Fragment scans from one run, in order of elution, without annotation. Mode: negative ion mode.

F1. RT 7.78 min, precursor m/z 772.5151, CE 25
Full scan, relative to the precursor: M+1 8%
  peak_mz Abundance
 152.9947         7
 255.2334        17
 256.2363        16
 257.2385         8
 258.2427         4
 279.2332        16
 280.2371         9
 281.2485        15
 282.2507         9
 303.2328        26
 304.2363        40
 305.2393        26
 306.2432        12
 772.5138       100

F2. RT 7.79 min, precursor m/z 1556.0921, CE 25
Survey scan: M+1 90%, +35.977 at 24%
  peak_mz Abundance
  82.2796         4
 168.0434         3
 253.2171        26
 279.2328        86
 301.2296         3
 478.2952         5
 740.3699         2
 740.5245       100
 800.5413         6

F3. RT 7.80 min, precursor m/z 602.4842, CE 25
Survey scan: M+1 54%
  peak_mz Abundance
 278.9908         2
 464.5120         2
 465.2197         2
 602.4831       100

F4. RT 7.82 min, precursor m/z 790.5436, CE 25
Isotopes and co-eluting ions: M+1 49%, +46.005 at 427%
  peak_mz Abundance
 168.0422         4
 224.0688         3
 259.2430         6
 279.2328        53
 303.2328       100
 504.3100         8
 790.5388        29

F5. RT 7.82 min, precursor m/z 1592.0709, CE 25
  peak_mz Abundance
 140.0112         7
 196.0376         6
 229.1959         5
 279.2329        73
 280.2369        16
 283.2431        34
 284.2463        11
 301.2146         5
 327.2329       100
 328.2359        29
 476.2790        14
 477.2825         7
 786.5085        78
 787.5116        75

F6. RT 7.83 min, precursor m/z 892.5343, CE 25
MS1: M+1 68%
  peak_mz Abundance
  87.0077        12
 112.9846       100
 251.8152         5
 255.2327        15
 281.2277         7
 325.2173         5
 326.2151         5
 327.2325        10
 391.2239         5
 594.2040         5
 760.4864        11
 892.5355        35

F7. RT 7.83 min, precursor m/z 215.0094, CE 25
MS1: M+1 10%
  peak_mz Abundance
 215.0094       100
 215.0482         1
 215.0586         1
 215.1281         1

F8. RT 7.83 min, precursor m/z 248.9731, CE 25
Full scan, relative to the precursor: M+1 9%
  peak_mz Abundance
 248.9730       100
 249.0216         1
 249.0354         1
 249.1490         1

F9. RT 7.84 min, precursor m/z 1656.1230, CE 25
  peak_mz Abundance
  87.8368         3
 259.2427         5
 279.2328        38
 303.2327        92
 504.3093        11
 790.5399       100
 850.5512         5

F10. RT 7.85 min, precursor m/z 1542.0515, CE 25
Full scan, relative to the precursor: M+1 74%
  peak_mz Abundance
 140.0111         4
 198.1685         3
 229.1969         6
 253.2170         7
 279.2331        63
 283.2439        35
 301.2075         6
 303.2327        24
 327.2328        84
 458.2744         4
 476.2775        14
 736.4952        13
 786.3419         3
 786.5084       100

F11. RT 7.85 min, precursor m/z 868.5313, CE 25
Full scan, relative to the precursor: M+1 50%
  peak_mz Abundance
  86.0353         2
 112.9847       100
 253.2178         3
 279.2323         4
 303.2335         5
 626.1539         3
 868.5384         6

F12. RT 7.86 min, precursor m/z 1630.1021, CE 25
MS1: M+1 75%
  peak_mz Abundance
  84.9466         4
  87.8374         5
 104.9323         4
 255.2322        31
 257.2283        10
 259.2430         6
 279.2319        39
 301.2170        71
 303.2324        97
 339.9084         4
 480.3116        13
 504.3103        10
 764.5229       100
 790.5378        99

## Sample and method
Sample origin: Mus musculus
Mass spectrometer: Thermo Q Exactive Plus Orbitrap
Preparation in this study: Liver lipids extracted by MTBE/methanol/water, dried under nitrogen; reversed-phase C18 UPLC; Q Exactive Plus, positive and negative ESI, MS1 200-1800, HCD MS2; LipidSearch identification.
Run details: genotype: wild type; method: negative mode, reversed phase C18; treatment: 24 h fasting, no NAC; material: liver; chromatography: Reversed phase; ACQUITY UPLC CSH C18 (100 x 2.1mm,1.7um)
Dataset: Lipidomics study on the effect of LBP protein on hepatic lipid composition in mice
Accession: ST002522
